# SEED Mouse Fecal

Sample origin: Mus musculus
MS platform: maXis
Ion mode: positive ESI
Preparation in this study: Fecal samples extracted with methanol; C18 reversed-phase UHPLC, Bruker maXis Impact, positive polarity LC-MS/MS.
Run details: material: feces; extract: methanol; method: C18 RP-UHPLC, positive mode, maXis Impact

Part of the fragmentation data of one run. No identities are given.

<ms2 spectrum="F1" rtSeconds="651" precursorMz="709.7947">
<mz>686.797 687.132 687.466 687.800 688.133 695.465 695.714 695.965 696.219 696.707 706.145 706.473 706.722 706.810 706.973 707.147 707.223 707.472 707.716 707.964 708.216</mz>
<rel_int>89.5 91.1 62.2 26.9 14.7 15.2 19.0 15.1 5.7 3.5 9.8 61.6 100.0 12.6 86.0 6.1 49.8 39.6 23.1 14.9 8.2</rel_int>
</ms2>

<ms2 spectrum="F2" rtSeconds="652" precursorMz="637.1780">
<mz>123.040 137.056 138.058 158.962 165.053 181.082 183.061 193.083 195.096 197.076 209.076 226.949 255.118 293.133 295.158 329.153 409.261 633.765 633.921 634.411 635.415 637.177</mz>
<rel_int>5.5 3.2 2.0 6.7 2.1 3.1 1.9 2.3 2.1 2.9 3.4 12.1 4.3 1.9 2.0 7.3 2.1 1.8 2.4 2.9 2.1 100.0</rel_int>
</ms2>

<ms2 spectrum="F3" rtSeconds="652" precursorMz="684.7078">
<mz>123.040 181.080 193.080 197.077 211.090 223.092 226.949 255.118 267.115 295.149 325.158 627.569 681.198 681.455 681.573 681.787 682.120 682.184 682.693 684.707</mz>
<rel_int>3.9 4.9 3.2 5.0 2.5 2.7 2.4 2.7 2.6 2.3 2.4 2.8 2.4 5.4 3.8 4.5 4.1 3.3 2.5 100.0</rel_int>
</ms2>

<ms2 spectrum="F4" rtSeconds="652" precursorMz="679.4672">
<mz>123.040 197.075 200.950 221.111 255.118 329.153 351.223 380.238 389.247 409.261 409.764 438.284 438.788 447.292 467.301 467.807 496.327 525.846 554.866 659.193 659.936 677.452</mz>
<rel_int>87.2 46.9 100.0 44.8 57.1 54.0 45.2 87.8 62.6 92.8 55.7 85.3 60.3 77.4 91.1 61.1 69.4 48.9 51.1 58.6 45.4 66.0</rel_int>
</ms2>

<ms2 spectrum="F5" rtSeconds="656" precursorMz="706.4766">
<mz>123.040 137.055 158.962 181.080 197.077 209.077 226.949 237.109 255.118 271.114 329.152 685.949 686.796 687.135 687.464 687.793 695.461 706.476</mz>
<rel_int>0.8 0.7 0.7 0.7 0.6 0.5 0.9 0.5 0.7 0.6 0.5 0.7 3.0 2.3 1.4 0.8 0.6 100.0</rel_int>
</ms2>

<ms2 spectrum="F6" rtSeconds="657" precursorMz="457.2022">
<mz>121.062 123.040 137.056 177.085 179.066 181.083 183.061 193.083 195.098 197.076 209.075 211.091 221.111 223.092 237.109 253.100 253.138 255.117 267.118 269.131 329.154 455.227</mz>
<rel_int>15.7 100.0 31.1 18.9 23.8 34.6 16.4 17.9 27.1 36.3 32.5 15.2 15.7 17.6 24.2 23.4 17.0 28.3 26.3 24.7 13.7 18.3</rel_int>
</ms2>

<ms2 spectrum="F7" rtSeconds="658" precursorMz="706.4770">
<mz>226.950 686.794 687.131 706.477</mz>
<rel_int>0.6 0.6 0.7 100.0</rel_int>
</ms2>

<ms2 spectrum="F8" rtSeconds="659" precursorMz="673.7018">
<mz>123.040 137.056 158.962 181.082 193.081 195.096 197.076 200.951 237.106 251.120 255.121 295.147 313.159 329.156 613.549 670.449 670.578 670.949 671.339 671.452 671.589 673.701</mz>
<rel_int>7.7 6.0 3.9 6.0 3.7 3.2 5.0 4.7 5.6 3.7 4.7 3.0 4.7 6.0 3.8 7.6 4.4 3.6 4.5 4.5 14.8 100.0</rel_int>
</ms2>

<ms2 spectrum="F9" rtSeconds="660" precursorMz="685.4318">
<mz>123.039 685.431</mz>
<rel_int>0.5 100.0</rel_int>
</ms2>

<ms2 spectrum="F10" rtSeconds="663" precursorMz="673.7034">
<mz>123.041 137.055 179.066 181.081 197.077 200.949 209.074 221.114 237.110 253.103 255.120 267.116 295.147 329.152 369.182 385.182 670.448 670.581 670.953 671.372 671.588 673.703</mz>
<rel_int>6.9 4.9 2.4 5.9 3.4 4.3 3.0 3.5 3.6 2.8 3.5 2.4 2.8 4.3 2.4 2.9 3.9 3.3 4.3 3.1 9.9 100.0</rel_int>
</ms2>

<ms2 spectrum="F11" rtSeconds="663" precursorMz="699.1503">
<mz>123.041 226.947 380.241 409.263 438.284 438.785 447.291 467.304 496.324 525.350 554.366 684.461 684.710 684.960 685.211 695.464 695.716 695.966 696.215 696.463 696.718 697.632</mz>
<rel_int>7.0 6.7 10.4 12.7 13.9 7.7 7.3 13.8 10.4 7.0 7.9 14.9 23.1 24.5 11.8 24.7 92.1 100.0 65.2 27.5 11.2 8.3</rel_int>
</ms2>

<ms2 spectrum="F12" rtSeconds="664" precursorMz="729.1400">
<mz>123.040 181.080 685.433 686.433 687.435 706.144 706.478 706.812 707.147 707.480 707.815 725.492 725.826 726.162 726.493 727.618</mz>
<rel_int>4.9 3.0 42.4 19.5 4.4 87.3 100.0 65.1 33.2 10.2 3.6 6.7 9.5 7.7 4.2 4.6</rel_int>
</ms2>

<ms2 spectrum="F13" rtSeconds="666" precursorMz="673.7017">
<mz>123.039 132.986 137.056 181.082 193.083 195.100 197.077 200.950 209.075 223.095 235.128 237.107 253.101 255.117 269.134 311.144 329.154 670.452 670.586 671.361 671.589 673.701</mz>
<rel_int>6.3 2.7 2.8 6.6 2.1 2.0 3.7 4.5 2.9 2.1 2.6 2.9 2.1 3.4 2.0 3.0 4.8 2.7 2.8 2.5 12.4 100.0</rel_int>
</ms2>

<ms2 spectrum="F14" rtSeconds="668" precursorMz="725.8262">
<mz>123.040 137.057 237.107 685.432 686.436 706.144 706.478 706.721 706.812 706.971 707.147 710.226 710.478 710.731 711.217 711.469 721.982 722.231 722.472 722.717 722.974 725.826</mz>
<rel_int>2.8 2.0 1.9 14.7 6.9 18.3 21.5 2.9 9.8 1.8 4.9 4.2 3.5 1.9 3.1 1.9 1.8 4.0 5.0 2.1 2.0 100.0</rel_int>
</ms2>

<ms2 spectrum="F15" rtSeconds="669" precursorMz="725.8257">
<mz>123.040 197.076 237.108 685.433 686.436 706.143 706.479 706.725 706.813 706.980 707.146 707.475 709.972 710.224 710.473 710.725 710.971 721.980 722.228 722.472 722.726 725.826</mz>
<rel_int>1.9 1.1 1.2 6.5 3.9 7.6 8.9 1.6 3.8 0.9 1.9 1.3 1.6 2.7 1.6 1.0 1.2 1.6 3.3 1.6 2.0 100.0</rel_int>
</ms2>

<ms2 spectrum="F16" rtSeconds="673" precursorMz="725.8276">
<mz>123.041 685.432 686.436 706.478 709.975 710.228 710.473 710.730 721.988 722.231 722.475 725.827</mz>
<rel_int>0.5 2.4 1.2 0.7 0.8 1.5 1.2 0.7 0.6 0.9 0.6 100.0</rel_int>
</ms2>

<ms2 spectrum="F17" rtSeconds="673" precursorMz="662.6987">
<mz>123.041 132.987 137.056 158.963 181.082 193.082 195.096 197.077 209.078 223.092 226.949 237.108 251.125 255.117 267.118 271.115 295.149 327.141 329.151 551.330 659.182 662.696</mz>
<rel_int>12.8 4.1 7.3 3.9 5.3 4.7 5.1 8.3 6.2 3.9 6.9 6.6 3.7 7.7 4.0 3.5 4.2 3.3 8.7 3.3 3.2 100.0</rel_int>
</ms2>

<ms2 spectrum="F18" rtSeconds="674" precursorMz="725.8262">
<mz>123.041 685.433 686.435 709.980 710.223 710.478 722.234 722.477 725.826</mz>
<rel_int>0.5 1.5 0.7 0.6 0.9 0.6 0.7 0.5 100.0</rel_int>
</ms2>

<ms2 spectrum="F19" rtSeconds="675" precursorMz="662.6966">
<mz>123.040 137.055 138.063 158.963 181.082 183.062 193.082 195.096 197.077 209.080 211.089 226.952 237.109 255.119 265.103 267.120 313.163 329.153 341.154 343.168 365.195 662.696</mz>
<rel_int>8.3 5.5 3.7 3.5 9.3 3.0 3.5 4.2 6.5 3.7 6.3 4.2 3.9 4.0 2.9 3.9 3.5 8.7 4.7 3.4 2.7 100.0</rel_int>
</ms2>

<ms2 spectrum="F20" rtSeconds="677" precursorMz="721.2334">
<mz>117.089 351.223 380.245 389.247 409.265 438.285 438.788 447.292 467.306 467.808 496.327 496.827 505.331 525.343 525.849 554.367 554.870 583.389 679.455 685.434 718.228 721.233</mz>
<rel_int>5.3 7.2 12.1 6.6 15.0 14.4 10.1 9.7 16.8 5.6 18.6 6.8 4.8 9.8 5.2 7.4 5.1 5.8 4.9 6.6 4.7 100.0</rel_int>
</ms2>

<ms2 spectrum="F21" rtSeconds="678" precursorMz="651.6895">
<mz>123.040 137.056 163.071 181.081 195.096 209.075 211.094 226.950 237.107 251.123 253.105 255.120 265.103 279.119 295.151 311.144 329.154 351.179 637.182 648.440 649.442 651.690</mz>
<rel_int>11.2 4.4 4.1 7.0 5.3 4.0 5.1 3.9 7.4 3.6 4.4 4.6 4.2 3.9 3.8 4.8 9.5 4.5 3.7 5.8 4.9 100.0</rel_int>
</ms2>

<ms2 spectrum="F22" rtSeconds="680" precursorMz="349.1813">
<mz>123.041 179.067 191.068 193.082 213.011 221.112 233.111 235.090 235.130 251.126 277.141 279.118 289.139 291.118 291.157 293.134 293.173 303.154 347.169 347.216 347.252 349.181</mz>
<rel_int>1.8 3.3 2.0 2.9 1.3 1.8 1.8 1.5 1.7 1.3 1.6 2.3 1.5 2.9 3.9 5.1 2.1 1.3 5.0 2.6 1.8 100.0</rel_int>
</ms2>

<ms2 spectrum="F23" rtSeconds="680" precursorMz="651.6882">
<mz>123.041 137.056 179.103 181.080 195.097 197.076 209.074 211.091 223.095 226.950 237.107 255.119 267.120 277.140 295.148 307.149 329.158 648.432 648.774 649.336 649.432 651.688</mz>
<rel_int>11.4 6.0 3.1 4.6 6.8 5.3 4.4 5.6 4.4 4.0 5.6 3.5 3.1 3.9 3.9 3.2 4.6 4.4 3.3 3.3 3.3 100.0</rel_int>
</ms2>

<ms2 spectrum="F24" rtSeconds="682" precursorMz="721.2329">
<mz>197.077 255.121 329.156 351.218 380.241 389.249 409.263 438.284 438.788 447.288 467.307 496.323 496.827 525.342 554.365 685.430 709.972 710.226 718.213 719.480 719.529 721.233</mz>
<rel_int>2.7 3.2 3.2 2.7 2.6 2.9 6.5 7.1 3.1 5.2 5.8 4.7 4.1 3.4 2.6 5.6 3.7 3.9 2.8 3.4 2.6 100.0</rel_int>
</ms2>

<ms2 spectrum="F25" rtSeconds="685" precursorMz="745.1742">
<mz>123.041 181.082 195.100 197.077 255.118 709.975 710.229 710.478 725.491 725.828 726.163 726.492 726.835 731.990 732.240 732.489 742.997 743.246 743.361 743.498 743.630 745.174</mz>
<rel_int>1.7 1.0 1.0 1.3 1.2 1.3 1.7 1.1 7.2 5.9 3.5 2.0 1.0 1.7 1.5 1.7 5.3 10.8 1.0 8.3 1.0 100.0</rel_int>
</ms2>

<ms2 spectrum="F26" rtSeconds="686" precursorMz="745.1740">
<mz>123.041 137.057 181.083 197.077 223.091 709.977 710.228 710.472 725.492 725.829 726.163 726.495 731.993 732.243 732.488 742.681 742.997 743.248 743.373 743.498 743.609 745.174</mz>
<rel_int>0.9 0.8 0.8 0.9 0.8 0.8 1.0 1.1 4.6 3.8 2.0 1.2 0.9 2.1 1.6 0.7 3.9 6.5 0.7 6.1 1.0 100.0</rel_int>
</ms2>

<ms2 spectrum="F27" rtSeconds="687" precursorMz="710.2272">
<mz>123.039 137.056 181.081 193.080 197.078 209.077 221.114 226.950 237.108 255.120 313.159 329.155 351.172 369.184 381.183 403.194 673.703 692.464 706.478 707.145 707.472 710.227</mz>
<rel_int>4.4 2.3 4.9 3.8 2.4 3.2 2.1 2.2 2.1 2.9 2.0 4.0 2.2 2.2 2.6 2.8 2.3 2.2 2.2 1.9 3.9 100.0</rel_int>
</ms2>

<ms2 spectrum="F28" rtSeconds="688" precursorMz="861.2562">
<mz>123.041 137.056 181.081 195.098 197.077 211.090 226.950 837.572 837.894 838.240 838.564 841.576 841.925 842.236 858.559 858.906 859.216 859.587 861.259</mz>
<rel_int>1.0 0.7 0.8 0.7 0.7 0.6 0.5 1.3 1.4 1.3 0.8 0.6 0.6 0.5 0.6 0.6 0.6 0.6 100.0</rel_int>
</ms2>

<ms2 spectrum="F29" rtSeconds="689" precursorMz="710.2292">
<mz>123.040 137.056 181.084 195.101 197.076 209.076 235.128 237.109 249.109 255.121 271.111 329.156 369.187 692.460 692.709 692.966 698.980 699.224 706.969 707.369 707.477 710.228</mz>
<rel_int>6.4 2.0 3.2 2.5 2.4 2.9 1.9 3.7 1.9 2.8 2.2 4.0 2.4 1.9 3.6 2.0 2.0 2.8 3.0 2.1 4.0 100.0</rel_int>
</ms2>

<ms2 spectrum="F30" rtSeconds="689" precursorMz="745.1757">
<mz>123.040 709.971 710.230 710.478 731.991 732.241 732.488 742.990 743.246 743.495 745.175</mz>
<rel_int>0.6 0.5 0.5 0.5 0.6 0.6 0.7 1.4 1.5 2.1 100.0</rel_int>
</ms2>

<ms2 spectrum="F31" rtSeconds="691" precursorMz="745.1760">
<mz>123.040 732.242 742.999 743.248 743.495 745.175</mz>
<rel_int>0.6 0.6 0.7 1.1 1.5 100.0</rel_int>
</ms2>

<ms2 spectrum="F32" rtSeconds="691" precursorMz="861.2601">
<mz>123.042 137.058 195.098 197.078 226.948 237.108 283.117 381.184 745.507 837.562 837.901 838.233 842.239 859.398 859.569 861.259</mz>
<rel_int>0.9 1.0 0.6 1.0 0.6 0.6 0.5 0.5 0.7 0.8 1.2 1.2 0.5 0.8 0.6 100.0</rel_int>
</ms2>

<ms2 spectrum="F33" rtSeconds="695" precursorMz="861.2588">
<mz>123.040 137.056 195.097 197.074 209.077 223.092 226.951 237.108 329.157 744.837 837.901 838.230 857.906 858.424 859.394 859.551 859.631 861.259</mz>
<rel_int>0.8 0.9 0.7 0.6 0.6 0.6 0.9 0.7 0.5 0.5 0.7 0.7 0.8 0.6 0.8 0.6 0.7 100.0</rel_int>
</ms2>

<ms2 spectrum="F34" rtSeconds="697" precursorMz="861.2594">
<mz>123.041 137.054 197.075 226.950 235.130 237.108 255.119 744.840 857.580 857.915 858.242 859.389 859.457 859.685 861.259</mz>
<rel_int>0.7 0.7 0.6 0.8 0.5 0.9 0.5 0.7 0.8 0.6 0.6 0.7 0.6 0.6 100.0</rel_int>
</ms2>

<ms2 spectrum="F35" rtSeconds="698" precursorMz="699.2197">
<mz>123.041 137.056 179.068 181.082 193.081 195.095 197.077 209.077 226.950 237.109 239.091 255.119 295.149 311.140 323.143 329.156 341.155 385.180 681.709 697.373 697.633 699.221</mz>
<rel_int>7.5 4.6 2.9 7.5 2.9 4.3 3.9 5.1 5.6 4.5 2.5 4.7 2.5 2.6 2.6 4.2 3.1 2.6 2.5 2.5 5.2 100.0</rel_int>
</ms2>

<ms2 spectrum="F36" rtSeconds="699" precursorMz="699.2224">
<mz>123.041 137.057 181.083 193.082 195.097 197.077 209.077 221.113 223.094 226.950 237.109 251.121 253.100 255.115 271.117 295.150 329.156 381.188 687.963 696.216 697.631 699.220</mz>
<rel_int>6.0 3.1 5.2 3.1 4.0 4.2 4.0 3.0 3.1 6.7 2.7 2.9 2.7 4.1 3.0 2.9 3.4 3.6 4.1 3.0 4.0 100.0</rel_int>
</ms2>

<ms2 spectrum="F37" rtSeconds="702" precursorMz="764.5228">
<mz>123.040 137.055 181.082 195.098 197.076 255.118 295.150 329.156 385.179 744.841 745.178 745.511 745.844 746.185 746.503 746.754 747.002 747.254 747.503 760.915 762.494 764.523</mz>
<rel_int>1.4 0.9 1.0 1.2 1.1 1.2 0.8 0.8 0.9 5.4 4.9 2.7 1.4 1.1 2.4 4.2 3.6 2.4 1.1 0.8 0.9 100.0</rel_int>
</ms2>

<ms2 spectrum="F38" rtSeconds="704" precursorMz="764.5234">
<mz>123.041 137.056 181.086 197.078 255.118 329.159 403.196 744.841 745.169 745.509 746.500 746.752 747.002 747.260 747.506 754.483 762.005 762.253 762.493 762.636 762.774 764.524</mz>
<rel_int>0.9 0.6 0.5 0.6 0.6 0.6 0.5 1.6 1.5 0.9 1.2 2.7 2.3 1.1 0.7 0.6 0.5 0.5 0.5 0.5 0.6 100.0</rel_int>
</ms2>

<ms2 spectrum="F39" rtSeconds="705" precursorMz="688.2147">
<mz>123.041 137.056 181.080 195.099 197.079 209.075 235.127 237.109 251.124 255.119 271.113 295.150 311.143 323.145 329.155 381.187 385.182 685.208 685.365 685.434 686.434 688.215</mz>
<rel_int>8.7 6.1 4.3 4.5 4.8 4.1 3.2 4.0 3.7 7.3 3.3 3.3 3.7 3.4 9.7 3.2 3.2 3.3 4.5 21.8 9.8 100.0</rel_int>
</ms2>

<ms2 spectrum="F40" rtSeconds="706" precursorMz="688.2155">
<mz>123.041 137.056 181.082 193.081 195.098 197.078 209.075 211.094 235.132 237.109 255.119 267.118 295.149 313.164 329.155 369.187 385.185 685.210 685.436 685.596 686.439 688.215</mz>
<rel_int>11.3 6.3 3.2 4.8 2.8 6.6 3.6 3.0 2.8 3.9 6.0 4.2 2.9 3.4 8.2 3.5 3.8 5.1 22.9 3.9 9.4 100.0</rel_int>
</ms2>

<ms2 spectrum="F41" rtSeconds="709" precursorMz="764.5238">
<mz>123.041 746.500 746.752 747.006 747.256 764.524</mz>
<rel_int>0.6 0.9 1.3 1.3 0.5 100.0</rel_int>
</ms2>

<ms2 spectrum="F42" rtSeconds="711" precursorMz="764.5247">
<mz>123.041 746.501 746.750 747.002 747.254 764.524</mz>
<rel_int>0.5 0.8 1.0 1.3 0.6 100.0</rel_int>
</ms2>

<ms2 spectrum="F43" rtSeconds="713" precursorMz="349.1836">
<mz>123.042 135.040 177.088 181.080 193.082 209.079 211.095 221.112 223.094 235.093 235.129 261.183 279.120 281.135 291.117 291.159 291.225 293.133 293.171 347.202 347.261 349.182</mz>
<rel_int>4.6 1.6 2.5 1.7 3.4 2.3 1.6 3.6 3.1 4.8 2.9 2.1 3.5 1.8 3.3 6.3 2.6 7.0 1.8 5.4 2.1 100.0</rel_int>
</ms2>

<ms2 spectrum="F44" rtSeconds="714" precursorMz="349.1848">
<mz>123.042 163.072 179.066 193.085 209.075 221.076 221.113 235.091 235.130 237.106 247.136 277.140 279.113 289.142 291.120 291.156 293.134 293.170 347.174 347.214 347.255 349.182</mz>
<rel_int>4.3 1.9 3.1 2.5 2.6 1.9 2.3 2.5 2.6 1.8 1.5 1.6 2.2 2.5 2.2 5.7 3.2 2.6 4.7 2.6 4.1 100.0</rel_int>
</ms2>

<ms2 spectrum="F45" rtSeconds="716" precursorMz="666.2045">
<mz>123.042 137.057 158.962 179.067 181.082 193.082 195.099 197.078 209.079 226.950 237.110 253.107 255.118 293.135 311.295 325.162 329.155 662.941 663.197 663.450 663.699 666.203</mz>
<rel_int>10.3 6.3 4.1 4.9 7.2 6.0 3.6 7.6 3.8 4.5 4.1 3.5 5.0 3.4 3.4 4.3 5.7 5.3 5.7 8.0 4.1 100.0</rel_int>
</ms2>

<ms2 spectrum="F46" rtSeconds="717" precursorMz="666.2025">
<mz>123.041 137.058 158.964 179.066 181.084 193.082 197.078 209.078 226.951 235.132 237.111 253.108 255.118 267.120 311.147 325.161 327.141 329.156 663.197 663.448 663.694 666.204</mz>
<rel_int>10.2 5.8 4.3 2.9 6.1 3.1 7.3 3.9 4.1 3.2 3.6 3.9 6.4 3.0 3.2 2.9 3.0 5.3 5.1 6.4 4.0 100.0</rel_int>
</ms2>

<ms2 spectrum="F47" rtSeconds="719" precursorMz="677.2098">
<mz>123.040 137.054 159.040 181.083 195.100 197.078 200.951 226.950 237.108 251.125 253.103 255.117 269.134 271.114 329.155 369.185 673.948 674.206 674.451 674.701 675.361 677.211</mz>
<rel_int>10.9 4.0 3.7 5.1 6.1 7.5 4.0 5.3 6.1 3.3 3.4 6.2 3.4 3.5 6.5 6.0 5.7 15.0 10.5 5.4 3.7 100.0</rel_int>
</ms2>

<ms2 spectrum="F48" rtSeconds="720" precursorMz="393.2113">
<mz>123.042 137.054 163.070 181.082 183.063 191.028 193.081 205.081 209.075 221.113 223.091 251.090 261.142 265.106 323.148 333.167 333.202 335.181 391.202 391.242 391.318 393.210</mz>
<rel_int>4.7 2.1 2.2 3.4 2.3 2.7 3.1 2.4 6.9 4.1 2.7 3.2 2.4 2.0 2.5 4.0 3.9 4.0 12.4 8.5 2.0 100.0</rel_int>
</ms2>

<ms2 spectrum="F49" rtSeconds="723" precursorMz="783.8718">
<mz>123.042 137.055 181.083 195.099 197.075 226.950 255.121 295.149 369.188 385.181 387.201 746.743 747.004 764.193 764.527 764.859 765.190 780.518 781.384 781.534 781.688 783.872</mz>
<rel_int>1.8 0.9 0.8 1.1 1.0 0.8 1.0 0.6 0.7 0.6 0.7 0.6 0.6 1.2 1.6 1.9 0.8 0.6 0.6 0.9 0.6 100.0</rel_int>
</ms2>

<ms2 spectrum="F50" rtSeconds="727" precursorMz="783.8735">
<mz>123.042 211.095 226.951 237.109 329.159 747.006 780.617 781.386 781.520 781.639 781.722 782.008 783.872</mz>
<rel_int>0.8 0.5 0.6 0.5 0.5 0.7 0.5 0.5 0.9 0.6 0.6 0.5 100.0</rel_int>
</ms2>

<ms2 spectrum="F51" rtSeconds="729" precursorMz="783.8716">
<mz>123.039 181.084 193.079 200.950 226.952 253.106 378.915 746.758 762.488 770.751 772.278 772.744 774.163 776.250 777.063 778.121 781.515 781.763 781.941 782.062 782.268 783.872</mz>
<rel_int>0.8 0.8 0.7 0.8 1.2 0.9 1.4 0.8 0.6 0.7 0.9 1.0 0.7 0.6 0.7 1.0 1.0 0.7 0.8 0.8 0.7 100.0</rel_int>
</ms2>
